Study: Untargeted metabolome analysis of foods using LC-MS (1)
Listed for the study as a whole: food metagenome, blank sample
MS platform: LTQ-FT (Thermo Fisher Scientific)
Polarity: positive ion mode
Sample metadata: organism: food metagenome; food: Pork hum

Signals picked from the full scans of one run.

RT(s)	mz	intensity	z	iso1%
317	172.169	2.0e4	-	-
484	391.283	2.5e4	-	-
543	324.206	3.2e4	-	-
547	282.905	1.7e4	-	-
547	293.162	1.5e4	-	-
552	376.871	1.2e5	3	55
552	564.802	4.9e4	2	59
588	218.108	4.1e4	-	-
588	234.144	1.8e4	-	-
596	276.112	3.8e4	-	-
600	369.223	2.1e4	-	-
604	612.643	5.6e4	-	-
608	748.639	5.0e4	-	-
608	966.115	3.3e4	-	-
608	195.087	1.7e4	-	-
611	733.242	1.8e5	-	-
611	444.255	5.7e4	-	-
611	460.251	4.5e4	-	-
614	467.236	7.2e4	-	-
614	180.076	6.9e4	-	-
616	198.087	2.2e5	-	-
616	964.821	1.6e5	-	-
616	517.717	1.2e5	-	-
616	661.313	1.2e5	-	-
616	677.017	9.9e4	-	-
616	507.140	8.3e4	-	-
616	713.260	5.2e4	-	-
616	450.504	3.7e4	-	-
618	792.376	1.8e5	2	96
618	1018.491	1.5e5	2	131
618	615.271	1.4e5	-	-
618	435.208	1.1e5	-	-
618	747.087	9.8e4	-	-
618	697.314	7.3e4	-	-
618	156.076	6.7e4	-	-
618	777.327	6.0e4	-	-
618	847.059	5.2e4	-	-
618	218.149	2.8e4	-	-
621	551.219	1.4e5	-	-
621	389.166	1.2e5	-	-
621	959.349	9.1e4	1	87
621	679.822	5.6e4	-	-
624	373.219	1.1e5	-	-
628	701.309	2.3e5	-	-
632	687.253	2.1e5	-	-
632	755.239	2.1e5	-	-
632	727.252	2.1e5	-	-
632	603.209	1.1e5	-	-
632	485.344	8.6e4	-	-
636	621.145	1.8e5	-	-
636	575.140	1.4e5	-	-
636	497.103	1.4e5	-	-
636	587.653	1.2e5	-	-
636	439.165	1.2e5	-	-
640	531.096	1.7e5	-	-
640	565.090	1.6e5	-	-
648	294.939	2.4e5	-	-
648	882.963	2.1e5	-	-
648	614.736	1.8e5	-	-
648	362.926	1.6e5	-	-
648	430.914	1.3e5	-	-
648	655.642	7.4e4	-	-
652	950.952	2.1e5	-	-
652	962.244	1.7e5	-	-
652	498.901	1.6e5	-	-
652	702.861	1.2e5	-	-
656	463.109	1.9e5	-	-
667	1124.125	1.3e5	-	-
672	369.054	2.4e5	-	-
672	518.836	1.5e5	-	-
672	676.804	1.4e5	-	-
672	562.509	7.6e4	-	-
675	395.122	2.0e5	-	-
675	519.665	1.9e5	-	-
679	677.017	1.6e5	-	-
679	610.567	1.2e5	-	-
695	1120.601	2.1e5	-	-
695	612.643	1.8e5	-	-
695	519.212	1.7e5	-	-
699	560.320	2.4e5	-	-
699	561.195	2.0e5	-	-
699	562.070	1.9e5	-	-
699	967.419	1.7e5	-	-
699	673.216	1.6e5	-	-
699	560.760	1.4e5	-	-
699	520.714	1.2e5	-	-
703	748.638	1.8e5	-	-
703	545.151	1.6e5	-	-
705	563.830	1.7e5	-	-
708	706.296	2.2e5	-	-
708	961.342	1.8e5	-	-
708	1180.959	1.6e5	-	-
711	507.191	2.4e5	-	-
711	998.373	2.2e5	-	-
711	687.254	2.0e5	-	-
711	579.225	1.7e5	-	-
715	695.256	1.6e5	-	-
718	281.063	1.9e5	-	-
724	1125.868	1.2e5	-	-
727	623.259	1.9e5	-	-
